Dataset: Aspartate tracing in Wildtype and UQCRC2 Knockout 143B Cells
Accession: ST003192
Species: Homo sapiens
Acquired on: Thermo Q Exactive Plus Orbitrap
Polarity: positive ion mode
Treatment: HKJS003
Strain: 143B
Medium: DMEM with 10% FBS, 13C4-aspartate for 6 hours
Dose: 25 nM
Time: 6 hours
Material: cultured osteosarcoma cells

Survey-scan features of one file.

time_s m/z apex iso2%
553 231.988 4.7e4 -
553 135.117 4.6e4 -
553 118.123 3.2e4 -
553 212.164 3.2e4 -
554 114.066 2.6e5 -
554 290.020 2.5e5 -
554 168.065 1.2e5 -
554 456.200 1.0e5 -
554 136.048 8.9e4 -
554 162.022 5.0e4 -
554 249.998 5.0e4 -
554 206.153 4.7e4 -
554 757.087 4.5e4 -
554 185.128 3.7e4 -
555 519.126 1.9e5 -
555 819.123 1.2e5 -
555 194.032 1.1e5 -
555 234.025 9.3e4 -
555 213.040 9.2e4 -
555 445.060 8.8e4 -
555 90.055 8.7e4 -
555 616.044 7.9e4 -
555 97.029 6.9e4 -
555 249.108 6.1e4 -
555 310.112 6.0e4 -
555 841.102 5.5e4 -
555 127.075 5.0e4 -
555 248.123 4.8e4 -
555 215.128 3.9e4 -
557 423.130 1.4e5 -
557 243.185 1.3e5 -
557 112.051 8.1e4 -
557 195.016 7.2e4 -
557 275.038 7.0e4 -
557 315.058 6.9e4 -
557 483.045 4.0e4 -
557 304.175 3.7e4 -
557 295.226 3.7e4 -
557 646.043 3.4e4 -
557 198.112 3.2e4 -
558 405.009 1.5e5 -
558 611.098 1.4e5 -
558 324.058 1.0e5 -
558 205.082 9.7e4 -
558 615.153 8.6e4 -
558 292.102 6.6e4 -
558 144.102 5.2e4 -
558 422.035 5.1e4 -
558 237.996 4.6e4 -
558 183.993 4.1e4 -
558 141.102 3.2e4 -
560 653.145 6.1e4 -
560 426.990 4.7e4 -
560 90.018 3.8e4 -
560 174.124 3.0e4 -
561 157.097 5.5e4 -
561 117.960 5.3e4 -
561 352.305 3.8e4 -
561 550.628 3.6e4 -
561 139.086 3.1e4 -
563 630.071 2.0e5 -
563 212.086 1.3e5 -
563 126.055 8.3e4 -
563 169.072 8.0e4 -
563 260.053 7.4e4 -
563 217.107 5.6e4 -
563 171.141 4.8e4 -
563 388.180 4.5e4 -
563 105.045 3.9e4 -
563 201.112 3.4e4 -
564 120.066 2.4e5 -
564 91.029 1.0e5 -
564 151.086 3.1e4 -
566 176.961 5.5e4 -
566 225.185 3.3e4 -
566 110.097 3.0e4 -
566 268.139 2.7e4 -
567 214.969 9.7e4 -
567 259.128 8.0e4 -
567 270.148 3.9e4 -
567 259.092 3.4e4 -
567 210.196 2.9e4 -
569 212.105 1.2e5 -
569 164.067 9.7e4 -
569 234.001 7.0e4 -
569 275.171 6.7e4 -
569 192.987 5.1e4 -
569 192.032 5.0e4 -
569 344.227 4.7e4 -
569 158.165 4.5e4 -
569 376.052 4.0e4 -
569 516.425 3.7e4 -
569 127.123 3.5e4 -
569 177.127 3.3e4 -
570 125.038 1.1e5 -
570 347.166 4.5e4 -
570 84.012 3.4e4 -
570 181.059 3.4e4 -
570 124.052 3.2e4 -
570 148.076 3.0e4 -
571 241.031 1.7e5 -
571 346.046 1.4e5 -
571 262.150 1.2e5 -
571 235.092 1.0e5 -
571 299.121 9.6e4 -
571 262.103 9.1e4 -
571 255.064 8.9e4 -
571 365.104 8.8e4 -
571 303.177 4.1e4 -
571 183.095 3.7e4 -
571 399.250 3.6e4 -
571 420.331 3.5e4 -
571 255.231 3.2e4 -
571 206.190 2.9e4 -
571 206.154 2.8e4 -
573 156.990 1.3e5 -
573 204.134 8.8e4 -
573 289.161 7.2e4 -
573 234.144 6.1e4 -
573 158.986 5.7e4 -
573 352.054 4.5e4 -
573 213.123 4.4e4 -
573 141.051 3.9e4 -
573 265.079 3.9e4 -
573 255.195 3.4e4 -
573 220.169 2.6e4 -
574 232.140 2.7e5 -
574 271.143 1.3e5 -
574 115.964 1.3e5 -
574 253.008 8.7e4 -
574 157.988 8.4e4 -
574 261.155 6.5e4 -
574 235.110 5.2e4 -
574 116.962 3.9e4 -
574 429.278 3.3e4 -
576 187.071 1.4e5 -
576 161.132 5.0e4 -
576 176.093 4.2e4 -
576 274.216 3.4e4 -
576 198.149 3.3e4 -
576 364.227 2.6e4 -
576 118.123 2.5e4 -
577 142.948 1.1e5 -
577 339.263 4.3e4 -
577 227.127 4.0e4 -
577 200.128 3.7e4 -
577 237.184 3.4e4 -
579 259.957 8.6e4 -
579 456.839 8.0e4 -
579 263.123 5.9e4 -
579 236.957 5.7e4 -
579 308.279 5.3e4 -
579 300.983 4.8e4 -
579 137.060 3.8e4 -
579 123.117 3.1e4 -
580 338.076 2.0e5 -
580 358.875 8.3e4 -
580 436.865 5.7e4 -
580 122.096 4.9e4 -
580 278.909 4.8e4 -
580 396.860 4.3e4 -
580 293.907 3.8e4 -
580 214.180 3.4e4 -
583 460.823 4.0e4 -
583 283.263 3.3e4 -
583 164.136 3.3e4 -
585 357.933 9.0e4 -
585 221.077 6.2e4 -
585 454.815 3.9e4 -
585 185.128 3.6e4 -
585 283.018 3.4e4 -
585 684.201 3.1e4 -
586 438.842 2.6e5 -
586 414.883 2.0e5 -
586 335.073 1.9e5 -
586 556.793 1.0e5 -
586 262.073 6.4e4 -
586 476.826 6.1e4 -
586 654.769 5.6e4 -
586 433.886 4.6e4 -
586 316.907 4.6e4 -
586 127.112 3.7e4 -
586 658.740 3.7e4 -
586 286.958 3.2e4 -
586 185.117 3.1e4 -
587 461.917 1.1e5 -
587 638.927 7.2e4 -
587 209.059 4.7e4 -
589 134.027 2.3e5 -
589 109.029 8.3e4 -
589 184.048 6.9e4 -
589 290.145 6.2e4 -
589 243.026 5.8e4 -
589 474.947 5.4e4 -
589 378.966 5.3e4 -
589 235.004 3.4e4 -
590 245.056 1.5e5 -
590 263.081 1.1e5 -
590 256.927 9.9e4 -
590 267.064 8.0e4 -
590 578.774 4.6e4 -
590 127.075 2.9e4 -
592 278.994 2.2e5 -
592 376.971 1.3e5 -
592 280.989 9.3e4 -
592 262.139 5.4e4 -
592 173.156 3.8e4 -
592 111.081 3.5e4 -
592 320.020 3.5e4 -
592 148.075 3.3e4 -
592 198.112 2.7e4 -
592 160.042 2.4e4 -
593 618.071 1.0e5 -
593 171.005 8.1e4 -
593 282.279 4.1e4 -
593 151.112 3.9e4 -
593 516.424 3.6e4 -
593 92.058 2.9e4 -
595 133.076 4.4e4 -
595 304.161 4.0e4 -
595 295.226 3.8e4 -
595 212.108 3.7e4 -
595 177.091 3.3e4 -
595 210.112 3.2e4 -
595 132.081 3.1e4 -
595 227.154 2.6e4 -
596 209.153 4.5e4 -
598 310.112 1.6e5 -
598 74.099 6.6e4 -
598 129.070 4.4e4 -
599 276.155 8.4e4 -
599 725.925 7.4e4 -
600 529.969 1.6e5 -
600 627.948 7.7e4 -
600 205.154 4.6e4 -
600 136.084 4.6e4 -
600 206.154 4.1e4 -
602 529.986 6.9e4 -
602 273.036 5.9e4 -
603 184.064 7.1e4 -
603 118.123 4.2e4 -
603 503.891 4.0e4 -
603 308.279 3.6e4 -
603 241.216 3.5e4 -
603 192.102 3.5e4 -
603 399.144 3.2e4 -
603 214.158 2.9e4 -
605 205.082 1.7e5 -
605 160.097 4.6e4 -
605 283.263 2.9e4 -
605 325.143 2.8e4 -
606 398.993 5.6e4 -
606 423.925 4.6e4 -
606 403.939 4.3e4 -
606 143.118 3.9e4 -
606 203.052 3.9e4 -
606 126.128 3.6e4 -
606 101.108 3.5e4 -
606 553.060 3.4e4 -
606 308.072 3.3e4 -
608 207.998 2.7e5 -
608 693.010 6.4e4 -
608 618.322 6.3e4 -
608 244.066 5.7e4 -
608 585.091 4.7e4 -
608 567.969 3.5e4 -
608 135.117 3.4e4 -
609 136.062 2.4e5 -
609 144.048 1.9e5 -
609 97.029 9.7e4 -
609 301.016 8.3e4 -
609 752.069 6.1e4 -
609 343.959 5.7e4 -
609 371.024 5.3e4 -
609 176.037 5.1e4 -
609 162.022 4.4e4 -
609 206.190 3.4e4 -
611 422.035 1.5e5 -
611 408.019 1.1e5 -
611 567.061 5.4e4 -
611 304.190 5.0e4 -
611 295.143 4.5e4 -
611 706.080 4.5e4 -
611 263.993 4.4e4 -
611 388.253 3.3e4 -
611 188.107 3.3e4 -
611 458.383 2.8e4 -
611 115.076 2.5e4 -
612 397.165 2.1e5 -
612 584.088 1.9e5 -
612 589.044 1.1e5 -
612 125.060 3.2e4 -
612 173.074 3.2e4 -
614 191.066 2.3e5 -
614 618.197 6.3e4 -
614 426.990 6.1e4 -
615 229.980 3.2e4 -
616 185.110 1.4e5 -
616 175.144 6.2e4 -
616 316.906 3.0e4 -
616 123.051 2.7e4 -
618 141.138 1.0e5 -
618 617.947 9.5e4 -
618 618.072 8.5e4 -
618 74.099 5.8e4 -
618 298.096 4.3e4 -
618 213.048 3.1e4 -
618 93.045 2.8e4 -
619 303.047 5.8e4 -
619 267.107 4.5e4 -
619 214.180 3.9e4 -
619 220.169 2.6e4 -
621 333.058 7.7e4 -
621 617.821 6.2e4 -
621 352.305 3.3e4 -
621 115.131 3.3e4 -
622 266.115 1.1e5 -
622 364.064 7.3e4 -
622 261.037 7.2e4 -
622 484.276 6.3e4 -
622 404.202 5.6e4 -
622 306.093 5.4e4 -
622 295.226 5.1e4 -
622 165.091 4.7e4 -
622 161.110 4.5e4 -
622 429.278 3.4e4 -
622 255.195 3.3e4 -
622 185.117 3.2e4 -
622 164.115 3.1e4 -
622 758.220 2.7e4 -
624 283.018 2.2e5 -
624 225.015 1.1e5 -
624 207.005 7.7e4 -
624 449.076 5.2e4 -
624 287.087 4.9e4 -
624 198.112 2.9e4 -
624 82.066 2.9e4 -
625 327.079 2.7e5 -
625 127.039 1.5e5 -
627 243.026 9.2e4 -
627 343.053 8.1e4 -
627 706.223 4.8e4 -
627 158.045 4.1e4 -
627 109.029 3.7e4 -
627 611.183 3.1e4 -
628 124.041 6.7e4 -
628 177.050 5.1e4 -
628 176.093 3.3e4 -
630 380.857 5.4e4 -
630 99.056 3.5e4 -
631 299.084 4.2e4 -
631 404.024 3.9e4 -
631 181.059 3.7e4 -
631 316.907 3.6e4 -
633 236.957 6.1e4 -
633 206.055 6.1e4 -
633 278.909 4.4e4 -
633 262.906 3.7e4 -
633 177.127 3.3e4 -
633 399.889 2.6e4 -
634 176.143 4.2e4 -
634 268.138 3.4e4 -
635 141.102 3.9e4 -
635 132.081 2.9e4 -
635 123.051 2.6e4 -
637 142.948 1.6e5 -
637 259.956 1.2e5 -
637 618.197 5.9e4 -
637 617.822 5.8e4 -
637 300.983 5.2e4 -
637 420.331 4.1e4 -
637 281.938 3.8e4 -
637 304.175 3.5e4 -
637 204.153 3.5e4 -
637 111.081 2.8e4 -
637 165.102 2.7e4 -
638 330.072 1.9e5 -
638 147.983 4.6e4 -
638 148.076 3.6e4 -
638 185.117 3.2e4 -
638 175.111 3.1e4 -
638 192.174 2.9e4 -
638 227.154 2.6e4 -
640 105.954 7.6e4 -
640 121.966 4.7e4 -
640 214.158 3.3e4 -
641 124.041 8.9e4 -
641 340.080 7.1e4 -
641 300.891 4.2e4 -
641 458.383 4.1e4 -
641 197.117 2.9e4 -
643 90.018 4.3e4 -
643 169.122 3.1e4 -
644 185.110 1.4e5 -
644 188.175 1.1e5 -
644 134.117 1.0e5 -
644 399.250 3.6e4 -
644 281.247 3.3e4 -
644 198.149 3.2e4 -
644 198.112 2.8e4 -
